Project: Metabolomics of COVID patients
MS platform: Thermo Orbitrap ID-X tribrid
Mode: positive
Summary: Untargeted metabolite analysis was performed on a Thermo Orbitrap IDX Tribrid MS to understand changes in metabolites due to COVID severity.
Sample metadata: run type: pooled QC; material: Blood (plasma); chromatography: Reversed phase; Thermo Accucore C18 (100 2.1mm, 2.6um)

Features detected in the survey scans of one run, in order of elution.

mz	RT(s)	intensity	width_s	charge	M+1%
248.1413	291	2.1e5	3	-	-
301.1398	292	3.4e5	6	-	-
430.1642	292	1.8e5	4	-	-
235.1037	292	1.6e5	10	-	-
151.0390	293	1.5e5	5	-	-
434.2174	293	1.0e6	4	1	28
467.1772	293	1.6e5	4	-	-
107.0493	294	2.4e5	25	-	-
357.0083	294	2.9e5	35	-	-
464.0836	294	1.8e5	39	-	-
206.0853	294	1.5e5	10	-	-
271.1806	296	1.9e5	11	-	-
289.0897	297	1.2e6	8	1	10
158.0965	297	2.6e5	9	-	-
182.0691	297	2.3e5	4	-	-
279.6862	297	2.3e5	7	2	54
160.0605	297	1.5e6	18	-	-
266.1388	297	6.1e5	5	-	-
171.1492	297	4.4e5	175	-	-
420.2017	297	2.5e5	4	-	-
284.1342	297	2.1e5	6	-	-
316.1756	298	6.3e5	6	1	18
84.0446	298	5.3e5	31	-	-
564.1856	298	2.1e5	4	-	-
359.0071	298	2.0e5	38	-	-
250.1802	298	1.9e5	4	-	-
349.0078	298	1.5e5	19	-	-
280.1215	298	1.9e5	3	-	-
355.0114	299	4.5e5	47	-	-
522.0892	299	3.4e5	61	-	-
129.0660	299	3.3e5	38	-	-
198.0584	299	2.6e5	5	-	-
166.0261	300	1.4e6	4	-	-
293.1193	300	2.0e5	4	-	-
188.0705	300	2.5e5	2	-	-
428.2233	300	1.7e5	11	-	-
432.0472	300	1.5e5	4	-	-
235.0976	301	7.2e5	4	-	-
173.5356	301	2.0e5	4	-	-
235.1052	301	1.6e5	6	-	-
192.1053	301	1.3e6	5	1	8
175.0788	301	1.2e6	5	1	12
115.0755	301	2.4e5	6	-	-
461.9881	301	1.5e5	42	-	-
330.1662	302	2.3e5	5	-	-
146.0601	302	1.7e5	7	-	-
293.0884	302	8.7e5	9	-	-
354.0119	302	3.5e5	35	-	-
268.1454	303	2.7e5	5	-	-
188.0706	303	1.9e5	6	-	-
222.0681	303	1.7e5	6	-	-
257.0745	304	2.5e5	19	-	-
134.0449	305	4.4e5	177	-	-
141.0911	305	1.6e5	3	-	-
258.1699	305	5.3e5	5	-	-
231.1204	305	5.0e5	4	-	-
209.1384	305	2.6e5	5	-	-
182.0753	305	2.5e5	5	-	-
293.0796	305	2.0e5	10	-	-
178.0904	306	1.5e6	243	-	-
72.0446	306	1.5e5	10	-	-
483.9391	306	3.5e5	6	3	72
86.0966	306	3.0e5	25	-	-
177.0898	306	2.9e5	3	-	-
166.0499	306	1.9e5	4	-	-
218.0853	306	1.7e5	36	-	-
293.0885	307	9.3e5	15	-	-
300.1014	307	5.7e5	4	-	-
281.1134	307	2.9e5	5	-	-
178.0841	307	2.0e5	91	-	-
195.1492	307	1.5e5	5	-	-
235.0853	308	6.1e5	9	-	-
245.0996	308	3.4e5	4	-	-
144.0808	308	4.3e5	6	-	-
100.0759	309	8.0e5	2	-	-
84.9612	309	2.1e5	8	-	-
296.2145	309	3.4e5	5	-	-
287.1611	309	2.9e5	6	-	-
235.0987	310	9.3e5	16	-	-
293.1069	310	8.3e5	40	-	-
177.0913	310	1.9e5	13	-	-
235.0986	311	8.9e5	18	-	-
100.0759	311	8.8e5	24	-	-
98.9844	311	5.4e5	14	-	-
486.1872	312	1.7e5	4	-	-
293.0884	313	9.6e5	5	-	-
208.0717	313	3.3e5	4	-	-
326.1513	313	3.1e5	5	-	-
214.1551	313	1.6e5	6	-	-
188.0707	313	1.5e5	7	-	-
236.1643	313	1.5e5	4	-	-
217.0820	315	1.6e6	65	-	-
79.0215	315	4.3e5	121	-	-
292.1425	315	2.0e5	5	-	-
235.0854	316	6.4e5	6	-	-
293.0889	316	9.7e5	7	-	-
337.0147	316	1.6e5	27	-	-
205.0820	317	1.5e6	148	-	-
264.0180	317	6.8e5	7	1	13
94.0415	317	5.4e5	3	-	-
202.0475	317	1.7e6	6	1	11
293.1079	317	1.0e6	32	-	-
95.0494	317	5.5e5	6	-	-
91.0545	317	2.1e5	7	-	-
387.2006	318	3.3e5	7	2	40
218.0125	318	2.9e5	7	-	-
250.0387	318	2.7e5	6	-	-
177.0916	318	2.1e5	21	-	-
162.0550	318	2.1e5	6	-	-
236.0231	318	2.0e5	6	-	-
248.0403	318	1.5e5	6	-	-
159.0765	318	1.7e6	56	-	-
77.0388	318	2.7e5	6	-	-
98.9844	319	5.2e5	21	-	-
245.1860	319	4.6e5	5	-	-
109.0650	319	2.6e5	7	-	-
174.0550	319	2.1e5	7	-	-
233.1134	319	4.0e5	30	-	-
444.1864	319	3.1e5	5	1	25
235.0854	320	7.9e5	8	-	-
500.2673	320	2.2e5	7	-	-
177.0824	320	1.7e5	7	-	-
301.1401	320	1.7e5	5	-	-
293.0884	320	1.4e6	12	-	-
367.1274	320	1.7e5	6	-	-
321.1311	321	5.2e5	4	-	-
237.0995	321	2.0e5	4	-	-
192.0325	321	1.8e5	57	-	-
258.1700	322	2.9e5	4	-	-
328.2332	322	2.1e5	6	-	-
416.1123	322	2.0e5	6	-	-
114.0915	322	5.6e5	11	-	-
161.0644	322	3.0e5	7	-	-
500.6019	323	1.9e5	8	-	-
235.1060	323	1.5e5	9	-	-
88.0395	323	4.2e5	64	-	-
237.0070	323	2.8e5	4	-	-
179.0912	323	2.2e5	67	-	-
197.1285	324	5.6e5	5	-	-
160.0604	324	1.8e6	8	-	-
119.0856	324	4.4e5	34	-	-
335.1015	324	2.0e5	4	-	-
168.0543	324	1.5e5	3	-	-
335.1104	325	2.7e5	4	-	-
82.0653	325	1.5e5	6	-	-
356.0101	325	1.6e5	16	-	-
248.0956	325	1.6e5	10	-	-
212.0230	326	2.9e5	3	-	-
230.0336	326	2.3e5	4	-	-
104.9482	326	1.5e5	4	-	-
258.0285	327	7.9e5	5	-	-
84.0810	327	6.3e5	5	-	-
244.0491	327	2.0e5	5	-	-
70.0654	327	1.6e5	7	-	-
228.1344	328	2.8e5	8	-	-
235.0853	328	8.2e5	6	-	-
217.0384	328	5.3e5	4	-	-
115.0755	328	2.1e5	7	-	-
177.0823	328	1.6e5	5	-	-
84.0446	329	7.0e5	22	-	-
298.0814	329	1.9e5	6	-	-
296.1055	330	3.5e5	76	-	-
145.0972	330	2.4e5	9	-	-
160.0605	330	1.8e6	3	-	-
159.0764	330	1.6e6	25	-	-
143.0816	330	8.4e5	209	-	-
119.0816	330	7.5e5	67	-	-
293.0884	331	1.4e6	25	-	-
247.1077	331	6.0e5	7	1	24
284.0919	331	4.6e5	5	2	45
161.0414	331	3.3e5	6	-	-
303.0652	331	2.8e5	6	-	-
338.2074	331	2.2e5	4	-	-
170.0467	331	2.0e5	4	-	-
266.1153	331	2.0e5	6	-	-
248.0917	332	1.0e6	6	1	17
349.0705	332	9.9e5	7	1	14
324.1918	332	4.1e5	6	-	-
147.0764	332	3.5e5	8	-	-
310.1763	332	2.1e5	6	-	-
244.1544	332	2.1e5	4	-	-
136.0757	332	2.1e5	4	-	-
152.0361	332	1.8e5	7	-	-
235.0766	332	1.6e5	16	-	-
129.0659	332	6.3e5	43	-	-
91.0544	332	3.7e5	7	-	-
235.0830	332	3.6e5	16	-	-
441.1977	332	2.1e5	6	-	-
268.1056	332	1.8e5	4	-	-
147.1128	333	3.2e5	101	-	-
235.0994	334	1.1e6	15	-	-
293.1073	334	1.1e6	14	-	-
238.1648	334	1.6e6	6	1	10
133.0860	334	6.1e5	4	-	-
306.1337	334	2.0e5	4	-	-
256.1443	334	1.7e5	4	-	-
266.1962	334	1.7e5	4	-	-
221.1384	335	1.6e6	5	1	14
305.0910	335	3.3e5	6	-	-
89.0599	335	1.9e5	4	-	-
